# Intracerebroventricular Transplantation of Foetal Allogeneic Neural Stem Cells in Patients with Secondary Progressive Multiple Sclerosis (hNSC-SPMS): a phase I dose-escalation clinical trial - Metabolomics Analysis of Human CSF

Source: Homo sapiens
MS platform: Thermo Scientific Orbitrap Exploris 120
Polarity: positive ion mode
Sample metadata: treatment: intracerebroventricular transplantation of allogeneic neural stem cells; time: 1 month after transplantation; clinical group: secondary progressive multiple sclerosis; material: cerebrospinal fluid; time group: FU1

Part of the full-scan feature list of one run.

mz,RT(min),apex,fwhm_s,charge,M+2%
123.040,0.61,5.3e6,2,1,13
265.016,0.61,5.0e6,2,1,26
152.036,0.61,3.8e6,2,1,6
223.989,0.61,2.8e6,2,1,26
74.033,0.61,2.4e6,2,-,-
169.046,0.61,1.3e6,2,1,14
83.039,0.61,8.2e6,2,1,-
72.028,0.61,2.4e6,2,-,-
100.025,0.61,1.9e6,2,-,-
71.529,0.61,1.8e6,2,-,-
91.543,0.62,1.3e6,2,-,-
147.113,0.62,1.9e6,2,1,-
318.937,0.63,1.5e6,1,1,28
386.925,0.63,1.2e6,1,1,20
204.957,0.63,3.9e6,2,1,14
272.944,0.64,7.8e6,2,1,13
408.919,0.64,4.7e6,2,1,13
340.932,0.64,4.4e6,2,1,14
476.907,0.64,3.6e6,2,1,12
544.894,0.64,3.2e6,2,1,11
612.882,0.64,2.9e6,2,1,14
680.869,0.64,2.7e6,2,1,12
816.844,0.64,1.8e6,2,1,-
657.873,0.64,1.5e6,2,1,18
748.857,0.65,2.3e6,2,1,14
725.860,0.65,1.9e6,2,-,-
759.854,0.65,1.8e6,1,1,-
691.867,0.65,1.8e6,2,1,-
793.848,0.65,1.6e6,1,1,-
353.266,0.65,1.5e6,4,1,-
827.842,0.65,1.4e6,1,-,-
884.832,0.65,1.3e6,2,1,18
895.829,0.65,1.2e6,1,1,-
861.835,0.65,1.2e6,1,1,-
929.823,0.65,1.1e6,1,1,-
559.132,0.65,1.0e6,4,1,28
226.951,0.65,1.1e8,2,1,1
430.914,0.65,3.1e7,1,1,2
362.926,0.65,2.9e7,1,1,2
158.964,0.65,2.3e7,2,1,-
498.901,0.65,2.2e7,1,1,3
634.876,0.65,2.0e7,1,1,-
702.864,0.65,2.0e7,1,1,2
566.889,0.65,1.9e7,1,1,-
770.851,0.65,1.5e7,1,1,3
838.839,0.65,1.1e7,1,1,4
294.939,0.65,9.9e6,2,1,-
906.826,0.65,7.3e6,1,1,3
736.858,0.65,7.3e6,1,1,-
668.870,0.65,6.9e6,1,1,-
804.845,0.65,5.3e6,1,1,-
425.215,0.65,4.6e6,4,1,3
242.925,0.65,4.5e6,2,-,-
872.832,0.65,3.5e6,1,1,-
600.883,0.65,3.2e6,1,1,-
940.820,0.65,2.0e6,1,1,-
446.888,0.65,1.9e6,1,-,-
974.814,0.65,1.8e6,1,-,-
703.366,0.65,1.7e6,1,2,-
378.900,0.65,1.7e6,1,-,-
771.353,0.65,1.7e6,1,2,-
669.372,0.65,1.7e6,1,-,-
737.359,0.65,1.4e6,1,2,-
514.875,0.65,1.3e6,1,-,-
744.845,0.65,1.3e6,1,-,-
710.851,0.65,1.3e6,1,1,-
805.347,0.65,1.3e6,1,2,-
635.378,0.65,1.1e6,1,-,-
676.857,0.65,1.1e6,1,1,-
873.334,0.65,1.1e6,1,1,-
839.340,0.65,1.1e6,1,2,-
778.838,0.65,1.0e6,1,1,-
485.113,0.65,1.0e6,4,1,25
90.977,0.66,3.0e7,2,1,-
352.898,0.66,1.0e7,1,-,-
420.885,0.66,1.0e7,1,-,-
488.873,0.66,6.4e6,1,-,-
410.856,0.66,6.3e6,1,-,-
219.083,0.66,4.2e6,1,1,-
412.853,0.66,3.6e6,1,-,-
284.910,0.66,3.1e6,1,-,-
197.101,0.66,2.4e6,1,-,-
216.923,0.66,4.0e7,1,1,31
342.869,0.66,4.9e6,1,-,-
402.824,0.66,4.9e6,1,-,-
400.827,0.66,4.8e6,1,-,-
274.881,0.66,3.8e6,1,-,-
344.866,0.66,3.4e6,1,-,-
460.783,0.66,3.3e6,1,-,-
276.878,0.66,2.5e6,1,-,-
458.786,0.66,2.4e6,1,-,-
232.897,0.66,2.1e6,1,-,-
148.935,0.66,1.6e6,1,-,-
189.160,0.66,1.3e6,2,-,-
654.717,0.66,1.2e6,1,-,-
206.894,0.67,1.3e7,1,-,-
208.891,0.67,8.6e6,1,-,-
264.853,0.67,6.0e6,1,-,-
266.850,0.67,5.8e6,1,-,-
392.796,0.67,5.5e6,1,-,-
390.799,0.67,4.2e6,1,-,-
332.840,0.67,3.5e6,1,-,-
334.837,0.67,3.4e6,1,-,-
508.713,0.67,2.5e6,1,-,-
394.793,0.67,2.3e6,1,-,-
268.847,0.67,1.9e6,1,-,-
210.888,0.67,1.3e6,1,-,-
336.834,0.67,1.2e6,1,-,-
222.868,0.67,1.1e6,1,-,-
80.948,0.67,2.7e7,2,-,-
82.945,0.67,1.0e7,2,-,-
382.767,0.67,6.2e6,1,-,-
324.808,0.67,5.8e6,1,-,-
322.811,0.67,4.6e6,1,-,-
440.726,0.67,4.5e6,1,-,-
384.764,0.67,4.1e6,1,-,-
380.770,0.67,3.9e6,1,-,-
442.723,0.67,3.8e6,1,-,-
498.684,0.67,2.9e6,1,-,-
326.805,0.67,2.9e6,1,-,-
500.681,0.67,2.8e6,1,-,-
438.728,0.67,2.2e6,1,-,-
558.640,0.67,2.2e6,1,-,-
556.643,0.67,2.0e6,1,-,-
444.720,0.67,1.6e6,1,-,-
496.687,0.67,1.5e6,1,-,-
616.599,0.67,1.4e6,1,-,-
502.678,0.67,1.4e6,1,-,-
386.761,0.67,1.2e6,1,-,-
560.637,0.67,1.2e6,1,-,-
256.821,0.68,1.5e7,1,-,-
254.824,0.68,1.1e7,1,-,-
314.779,0.68,7.8e6,1,-,-
372.738,0.68,7.8e6,1,-,-
258.818,0.68,7.1e6,1,-,-
374.735,0.68,6.9e6,1,-,-
198.862,0.68,6.6e6,2,-,-
430.697,0.68,6.6e6,1,-,-
432.694,0.68,6.3e6,1,-,-
196.865,0.68,6.2e6,2,-,-
316.776,0.68,5.4e6,1,-,-
191.040,0.68,5.0e6,2,1,-
312.782,0.68,4.8e6,1,-,-
490.652,0.68,4.4e6,1,-,-
370.741,0.68,4.2e6,1,-,-
138.906,0.68,4.0e6,1,-,-
488.655,0.68,3.8e6,1,-,-
434.691,0.68,3.5e6,1,-,-
140.904,0.68,3.0e6,1,-,-
548.611,0.68,3.0e6,1,-,-
428.700,0.68,2.9e6,1,-,-
492.649,0.68,2.8e6,1,-,-
376.732,0.68,2.8e6,1,-,-
606.570,0.68,2.7e6,1,-,-
546.614,0.68,2.3e6,1,-,-
550.608,0.68,2.3e6,1,-,-
608.567,0.68,2.0e6,1,-,-
782.443,0.68,1.9e6,1,-,-
200.859,0.68,1.9e6,2,-,-
604.573,0.68,1.6e6,1,-,-
780.446,0.68,1.6e6,1,-,-
318.773,0.68,1.6e6,1,-,-
260.815,0.68,1.6e6,1,-,-
486.658,0.68,1.5e6,1,-,-
784.440,0.68,1.4e6,1,-,-
666.526,0.68,1.2e6,1,-,-
610.564,0.68,1.2e6,1,-,-
388.712,0.68,1.2e6,1,-,-
272.795,0.68,1.2e6,1,-,-
664.528,0.68,1.1e6,1,-,-
448.668,0.68,1.0e6,1,-,-
203.052,0.68,9.8e7,1,1,1
147.076,0.68,1.7e7,1,1,-
205.068,0.68,1.3e7,1,1,-
169.058,0.68,7.7e6,1,1,-
175.119,0.68,5.8e6,1,1,10
130.050,0.68,4.2e6,1,-,-
219.026,0.68,4.0e6,1,-,-
492.846,0.68,2.8e6,2,1,-
670.716,0.68,1.4e6,1,-,-
188.176,0.68,1.3e6,1,1,-
188.139,0.68,1.2e6,1,-,-
248.999,0.68,1.0e6,2,-,-
162.112,0.69,3.1e7,1,1,-
104.107,0.69,1.7e7,1,1,-
134.118,0.69,1.0e7,1,-,-
167.074,0.69,6.2e6,1,1,-
383.116,0.69,5.0e6,1,1,-
318.970,0.69,4.4e6,1,1,71
494.843,0.69,4.3e6,2,1,60
376.928,0.69,3.9e6,1,1,94
175.058,0.69,3.0e6,1,1,-
188.103,0.69,2.1e6,1,-,-
263.074,0.69,1.2e6,3,-,-
552.801,0.69,1.1e6,1,-,-
380.923,0.69,1.1e6,1,-,-
612.757,0.69,1.1e6,1,-,-
610.760,0.69,1.0e6,1,-,-
114.066,0.69,4.8e7,1,-,-
227.125,0.69,1.8e7,1,1,-
118.086,0.69,9.5e6,2,-,-
136.048,0.69,6.8e6,1,-,-
261.011,0.69,1.1e6,1,-,-
132.077,0.70,2.5e7,1,1,-
74.060,0.70,9.8e6,1,-,-
154.059,0.70,2.2e6,1,-,-
249.107,0.70,2.0e6,1,-,-
181.008,0.70,1.6e6,1,-,-
121.072,0.70,5.4e6,1,-,-
178.144,0.70,1.2e6,1,-,-
211.100,0.70,1.1e6,1,1,-
204.123,0.71,2.4e7,1,-,-
132.102,0.71,1.0e7,1,1,-
169.036,0.71,5.7e6,1,1,-
130.050,0.71,4.4e6,1,1,-
203.139,0.71,4.0e6,1,1,-
262.128,0.71,3.1e6,1,-,-
182.081,0.71,3.0e6,1,-,-
160.133,0.71,2.7e6,1,-,-
282.120,0.71,1.3e6,1,-,-
150.058,0.71,1.1e6,1,-,-
86.097,0.71,1.1e6,1,-,-
276.144,0.71,1.1e6,1,-,-
166.086,0.71,3.4e6,1,1,-
403.233,0.72,3.7e6,67,-,-
181.053,0.72,1.5e6,2,-,-
236.998,0.79,1.1e6,4,1,-
172.977,0.88,1.6e6,6,1,-
169.036,0.90,2.3e6,1,1,-
150.058,0.91,1.4e6,1,-,-
215.016,0.91,5.3e7,1,1,1
210.061,0.91,3.9e6,1,1,-
437.973,0.91,3.0e6,1,1,-
129.018,0.91,2.5e6,1,1,-
407.043,0.91,1.5e6,1,-,-
287.980,0.91,1.5e6,1,1,44
147.029,0.91,1.2e6,1,-,-
175.024,0.91,1.2e6,1,1,-
166.053,0.91,1.1e6,1,-,-
335.977,0.91,1.1e6,2,1,-
242.982,0.92,1.7e6,2,1,-
182.081,0.92,5.0e6,1,1,-
130.050,0.92,3.8e6,1,1,-
177.102,0.92,3.7e6,1,1,-
331.284,0.92,1.4e6,67,1,-
74.096,0.92,1.1e6,2,-,-
371.101,0.93,1.3e6,67,-,-
181.053,0.94,1.5e6,3,1,4
172.977,0.96,1.8e6,8,-,-
132.102,1.00,6.4e6,7,1,-
232.980,1.12,1.0e6,7,1,-
99.512,1.21,1.8e6,60,-,-
166.086,1.46,4.1e6,13,1,-
158.961,1.72,2.8e6,46,-,-
186.956,1.72,1.2e6,40,1,-
384.115,1.74,2.5e6,1,1,-
207.110,1.78,4.2e6,1,1,-
185.128,1.78,4.0e6,1,1,1
144.982,1.78,2.1e6,3,1,49
205.097,1.78,6.6e6,1,1,-
188.071,1.78,5.4e6,1,1,-
176.074,1.78,2.8e6,1,1,4
95.061,1.79,1.6e6,2,1,-
241.204,1.83,1.2e6,1,-,-
235.180,1.83,4.6e7,1,1,1
333.189,1.84,1.1e6,1,-,-
74.096,1.84,1.2e6,1,-,-
158.961,1.84,1.1e6,3,-,-
156.102,1.85,3.9e6,1,-,-
180.102,1.85,1.1e6,1,-,-
372.159,1.85,8.1e6,1,-,-
374.156,1.85,2.6e6,1,-,-
111.020,1.86,2.1e6,14,-,-
303.178,1.86,2.0e6,1,-,-
347.204,1.86,2.3e6,1,1,-
391.230,1.86,1.7e6,1,-,-
435.257,1.87,1.1e6,1,-,-
403.233,1.87,3.8e6,16,-,-
211.144,1.87,1.7e6,1,1,-
171.099,1.88,3.1e6,1,1,-
98.512,1.90,4.8e6,17,-,-
89.507,1.90,3.1e6,18,-,-
361.220,1.90,2.1e6,1,1,-
405.246,1.90,1.7e6,1,1,-
449.272,1.90,1.4e6,1,1,-
444.317,1.90,1.2e6,1,1,-
493.299,1.90,1.1e6,1,1,-
167.055,1.94,6.8e6,1,1,7
149.045,1.94,5.3e6,1,1,7
190.071,1.94,3.6e6,1,1,6
182.985,1.94,2.2e6,1,1,12
463.288,1.94,1.3e6,1,1,-
419.262,1.94,1.2e6,1,1,-
507.314,1.94,1.1e6,1,1,-
154.990,1.94,1.1e6,14,-,-
185.115,1.96,5.6e6,2,1,-
404.236,1.96,1.2e6,12,-,-
144.982,1.97,6.7e6,15,1,50
229.141,1.97,1.1e6,1,1,-
110.020,1.97,6.7e6,16,-,-
114.074,1.98,1.2e7,1,1,4
274.274,1.98,3.6e6,1,1,-
427.267,2.01,5.9e6,2,1,-
152.016,2.01,2.0e6,1,-,-
425.215,2.02,1.5e6,21,1,3
295.227,2.06,1.6e6,1,1,-
353.230,2.07,4.3e6,1,1,-
331.248,2.07,3.7e6,1,1,-
299.110,2.07,2.2e6,1,-,-
427.267,2.07,5.0e6,1,1,3
389.251,2.08,1.6e6,1,1,-
345.225,2.09,1.4e6,2,1,-
213.146,2.12,1.1e6,1,-,-
224.064,2.12,1.2e7,1,1,5
226.951,2.12,9.7e6,1,1,-
90.977,2.12,5.6e6,1,-,-
182.985,2.12,3.9e6,1,1,9
158.964,2.12,3.2e6,1,-,-
362.926,2.12,1.7e6,1,-,-
141.959,2.12,1.4e6,1,-,-
430.914,2.12,1.3e6,1,-,-
216.923,2.12,1.2e6,1,-,-
294.939,2.12,1.1e6,1,-,-
535.346,2.12,1.1e6,1,1,-
223.064,2.13,6.5e7,1,1,11
491.319,2.13,1.9e6,1,1,-
248.059,2.13,1.4e6,1,-,-
264.090,2.13,1.1e6,1,-,-
486.364,2.13,1.1e6,2,1,-
353.230,2.14,5.0e6,1,1,-
331.248,2.14,2.6e6,1,1,-
447.293,2.14,1.6e6,2,1,-
442.338,2.14,1.5e6,2,1,-
295.227,2.14,1.0e6,1,-,-
279.093,2.14,1.1e6,1,-,-
437.194,2.15,1.5e6,1,-,-
403.267,2.15,2.3e6,2,1,-
398.311,2.15,1.2e6,2,1,-
466.810,2.15,1.1e6,2,2,-
444.797,2.16,1.3e6,2,2,-
359.240,2.16,1.6e6,1,1,-
422.784,2.16,1.5e6,2,2,-
539.857,2.16,1.2e6,2,2,-
588.432,2.16,1.0e6,2,1,-
544.406,2.17,1.1e6,2,1,-
549.361,2.18,1.3e6,2,1,-
158.154,2.18,1.6e6,1,-,-
517.844,2.18,1.5e6,2,2,-
400.771,2.18,1.1e6,2,2,-
498.309,2.19,1.8e6,2,2,-
403.248,2.19,1.1e6,2,2,-
612.905,2.19,1.1e6,2,2,-
520.322,2.19,1.1e6,2,2,-
493.353,2.19,1.1e6,2,2,-
415.212,2.19,6.0e7,1,1,4
437.193,2.19,5.8e7,1,1,4
432.238,2.19,3.1e7,1,1,4
851.398,2.19,1.5e7,1,1,16
846.443,2.19,5.6e6,1,1,-
460.270,2.19,3.5e6,2,1,5
355.070,2.19,2.9e6,1,1,19
495.831,2.19,2.5e6,2,2,-
505.335,2.19,2.3e6,2,1,12
458.254,2.19,2.0e6,1,1,-
500.380,2.19,1.9e6,2,1,-
281.138,2.19,1.5e6,1,-,-
113.071,2.19,1.5e6,3,-,-
505.181,2.19,1.2e6,1,1,-
172.170,2.20,1.6e7,1,1,-
413.073,2.20,2.7e6,1,1,17
590.892,2.20,1.7e6,2,2,-
695.456,2.20,1.2e6,2,1,-
593.369,2.20,1.1e6,2,2,-
473.818,2.20,3.3e6,2,2,-
476.296,2.20,1.9e6,2,2,-
461.309,2.20,2.5e6,2,1,6
568.878,2.20,2.0e6,2,2,-
456.353,2.20,1.8e6,2,1,-
571.356,2.20,1.4e6,2,2,-
471.340,2.20,1.1e6,2,2,-
566.401,2.21,1.0e6,2,2,-
451.805,2.21,3.5e6,2,2,-
454.283,2.21,2.3e6,2,2,-
449.327,2.21,1.4e6,2,2,-
651.430,2.21,1.3e6,2,1,12
546.865,2.22,3.1e6,2,2,-
544.388,2.22,1.6e6,2,2,-
663.939,2.22,1.3e6,3,2,-
646.474,2.22,1.2e6,2,1,7
417.282,2.22,3.8e6,2,1,-
429.792,2.22,3.4e6,2,2,-
412.327,2.22,1.5e6,2,1,-
427.314,2.22,1.4e6,2,2,-
432.269,2.23,2.9e6,2,2,-
607.403,2.23,2.2e6,2,1,-
549.343,2.23,1.7e6,2,2,-
641.926,2.23,1.7e6,2,2,-
602.448,2.23,1.7e6,2,1,7
644.403,2.23,1.1e6,2,2,-
524.852,2.23,4.1e6,2,2,-
